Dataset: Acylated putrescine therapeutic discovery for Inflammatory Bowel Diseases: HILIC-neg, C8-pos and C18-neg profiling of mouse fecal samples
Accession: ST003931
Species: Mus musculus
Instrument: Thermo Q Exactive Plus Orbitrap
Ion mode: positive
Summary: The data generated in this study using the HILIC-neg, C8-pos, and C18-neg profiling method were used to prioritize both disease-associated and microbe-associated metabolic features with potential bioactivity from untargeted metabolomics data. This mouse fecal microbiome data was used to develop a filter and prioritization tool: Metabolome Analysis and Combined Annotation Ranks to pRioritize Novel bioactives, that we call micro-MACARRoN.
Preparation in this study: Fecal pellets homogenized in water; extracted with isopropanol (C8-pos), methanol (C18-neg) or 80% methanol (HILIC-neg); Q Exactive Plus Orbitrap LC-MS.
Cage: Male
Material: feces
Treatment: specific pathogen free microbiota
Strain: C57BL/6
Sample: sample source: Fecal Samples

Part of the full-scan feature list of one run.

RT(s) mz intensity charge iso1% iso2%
383 460.415 2.4e5 1 37 -
384 649.129 3.3e5 3 90 -
384 634.788 3.4e5 3 68 -
385 436.378 2.7e5 - - -
385 619.778 3.1e5 - - -
385 441.334 2.8e5 1 29 -
386 634.454 3.8e5 - - -
386 585.430 4.7e5 1 46 -
386 620.113 3.1e5 - - -
386 605.103 2.7e5 3 105 -
386 613.386 2.6e5 - - -
387 417.229 2.8e5 1 25 -
387 810.494 2.4e5 1 66 -
387 395.367 8.4e5 1 29 -
387 349.241 2.4e5 - - -
387 590.762 2.4e5 - - -
387 467.328 3.3e5 1 36 -
388 664.436 3.9e5 - - -
388 879.719 3.3e5 1 49 20
388 654.545 2.1e5 1 52 -
388 391.318 7.1e5 1 20 -
388 934.746 4.2e5 - - -
388 474.430 3.9e5 1 37 -
388 674.157 2.4e5 - - -
389 494.360 9.0e5 1 26 -
389 575.752 2.7e5 3 99 -
389 788.688 1.3e6 1 54 -
389 573.406 1.2e6 1 37 -
389 753.064 4.7e5 - - -
389 690.600 3.1e5 1 41 -
389 659.146 2.9e5 - - -
389 561.077 2.7e5 - - -
389 393.333 6.3e5 - - -
389 718.631 4.2e5 1 49 -
389 590.427 3.7e5 - - -
389 935.749 2.6e5 - - -
389 447.402 2.2e5 - - -
389 621.629 5.4e5 - - -
389 538.423 4.0e5 1 35 -
389 388.378 2.6e5 - - -
390 644.804 3.4e5 - - -
390 468.477 2.4e5 - - -
390 383.399 2.2e5 - - -
390 446.399 7.8e5 - - -
390 339.366 4.3e5 - - -
390 732.660 3.5e5 1 63 -
390 422.294 3.2e5 - - -
390 507.719 2.9e5 3 83 -
390 659.481 2.9e5 3 63 -
390 593.597 2.6e5 1 62 -
390 546.400 2.4e5 - - -
390 759.672 5.5e5 1 67 20
390 371.351 3.0e5 - - -
390 766.706 2.6e5 - - -
390 622.632 2.5e5 - - -
390 673.821 2.4e5 - - -
390 712.839 2.3e5 3 69 -
390 496.376 1.2e6 1 32 -
390 723.600 1.2e6 1 48 16
390 752.562 5.4e5 - - -
390 397.379 4.5e5 - - -
390 436.415 3.7e5 - - -
390 698.162 3.5e5 - - -
390 437.446 3.3e5 - - -
390 355.367 3.2e5 1 31 -
390 778.632 2.8e5 - - -
390 282.279 2.5e5 - - -
390 561.412 2.3e5 3 64 -
391 668.811 3.7e5 - - -
391 411.430 3.1e5 - - -
391 303.304 3.3e5 - - -
391 674.467 2.4e5 - - -
391 644.469 3.2e5 - - -
391 768.721 2.2e5 - - -
391 629.794 3.7e5 - - -
391 449.418 3.6e5 - - -
392 427.357 4.7e5 - - -
392 668.476 3.6e5 1 40 -
392 413.377 1.3e6 1 36 -
392 453.370 7.4e5 1 31 -
392 654.135 3.7e5 - - -
392 443.388 2.8e5 - - -
392 471.299 2.8e5 - - -
392 725.684 2.6e5 - - -
392 790.700 2.5e5 - - -
392 753.565 2.5e5 - - -
392 698.497 2.3e5 - - -
392 448.415 1.1e6 - - -
392 706.396 2.3e5 - - -
393 295.299 5.6e5 - - -
393 839.709 3.1e5 1 45 -
393 615.455 2.8e5 - - -
393 477.316 2.3e5 - - -
393 697.827 2.2e5 - - -
393 425.303 1.2e6 1 32 -
393 724.682 4.4e5 - - -
393 444.384 4.3e5 1 32 -
393 653.801 3.7e5 - - -
393 630.129 3.3e5 - - -
393 712.413 3.6e5 - - -
